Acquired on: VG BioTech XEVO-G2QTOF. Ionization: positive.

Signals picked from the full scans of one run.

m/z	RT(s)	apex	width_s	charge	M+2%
171.146	389	1.2e2	2	-	-
535.234	389	3.6e2	4	-	-
426.310	389	2.4e2	2	-	-
184.987	389	2.4e2	3	-	-
531.194	389	1.6e2	1	-	-
554.257	389	1.3e2	3	-	-
130.965	389	2.6e2	5	-	-
131.533	389	1.1e2	3	-	-
158.002	390	1.3e2	2	-	-
747.327	390	1.1e2	2	-	-
153.127	390	2.9e2	2	-	-
590.203	390	1.8e2	3	-	-
555.179	390	1.7e2	2	-	-
711.379	390	1.4e2	3	-	-
530.196	390	2.6e2	3	-	-
142.126	390	1.4e2	5	-	-
691.381	390	3.3e2	2	-	-
130.964	390	2.4e2	4	-	-
246.151	390	1.8e2	3	-	-
444.319	390	1.6e2	4	1	-
169.980	391	1.7e2	3	-	-
186.981	391	1.3e2	4	-	-
253.180	391	1.3e2	3	-	-
102.034	392	1.9e2	4	-	-
110.019	393	3.9e2	3	-	-
449.104	393	2.5e2	3	-	-
139.987	393	1.7e2	5	-	-
91.502	393	1.4e2	4	-	-
223.989	393	1.1e2	5	-	-
565.215	393	3.5e2	4	-	-
195.994	393	1.2e2	7	-	-
169.975	393	2.4e2	3	-	-
142.120	393	1.7e2	3	-	-
112.519	393	1.4e2	6	-	-
165.981	393	1.2e2	1	-	-
565.205	394	2.9e2	2	-	-
295.222	394	1.4e2	1	-	-
148.058	394	1.3e2	5	-	-
185.154	394	1.2e2	5	-	-
355.105	394	1.1e2	4	-	-
190.954	395	1.7e2	3	-	-
187.125	395	1.1e2	2	-	-
225.152	395	1.2e2	2	-	-
91.504	395	1.1e2	4	-	-
158.003	396	2.0e2	4	-	-
149.933	396	1.7e2	4	-	-
163.035	396	1.5e2	5	-	-
156.965	396	1.3e2	3	-	-
316.100	396	2.7e2	5	-	-
316.110	396	2.6e2	6	-	-
551.152	396	2.0e2	6	-	-
544.213	396	1.8e2	4	-	-
565.150	397	3.9e2	3	-	-
325.588	397	2.8e2	4	-	-
550.169	397	2.5e2	3	-	-
130.965	397	2.2e2	4	-	-
303.576	397	1.9e2	3	-	-
184.988	397	1.9e2	3	-	-
199.985	397	1.4e2	7	-	-
304.584	397	1.2e2	4	-	-
1037.381	398	3.0e2	3	-	-
449.107	398	2.3e2	7	-	-
324.100	399	2.5e2	4	-	-
557.256	399	1.4e2	4	-	-
530.197	399	1.9e2	4	-	-
553.251	399	1.4e2	4	-	-
303.589	399	1.4e2	6	-	-
836.465	399	1.2e2	3	-	-
536.237	400	2.1e2	6	-	-
837.445	400	1.7e2	5	-	-
147.929	401	1.4e2	9	-	-
836.422	402	2.3e2	3	-	-
90.504	402	2.1e2	3	-	-
828.371	402	1.7e2	5	-	-
163.041	402	2.6e2	7	-	-
113.018	402	2.0e2	5	-	-
139.988	402	2.0e2	6	-	-
192.139	402	1.8e2	5	-	-
190.960	402	1.7e2	2	-	-
171.138	402	1.1e2	6	-	-
169.977	403	2.5e2	1	-	-
355.096	403	1.4e2	2	-	-
90.507	403	3.0e2	2	-	-
295.226	403	1.9e2	2	-	-
355.107	403	1.8e2	2	-	-
182.985	403	1.4e2	2	-	-
199.171	403	1.2e2	2	-	-
142.123	404	2.3e2	2	-	-
111.520	404	2.1e2	2	-	-
186.980	404	1.6e2	2	-	-
128.953	404	1.2e2	1	-	-
131.533	404	1.1e2	2	-	-
493.184	404	3.9e2	1	-	-
495.209	404	1.7e2	1	-	-
169.977	404	2.8e2	1	-	-
130.966	404	2.2e2	2	-	-
151.036	404	1.3e2	3	-	-
354.095	404	1.2e2	3	-	-
130.971	405	1.5e2	3	-	-
579.180	405	1.6e2	4	-	-
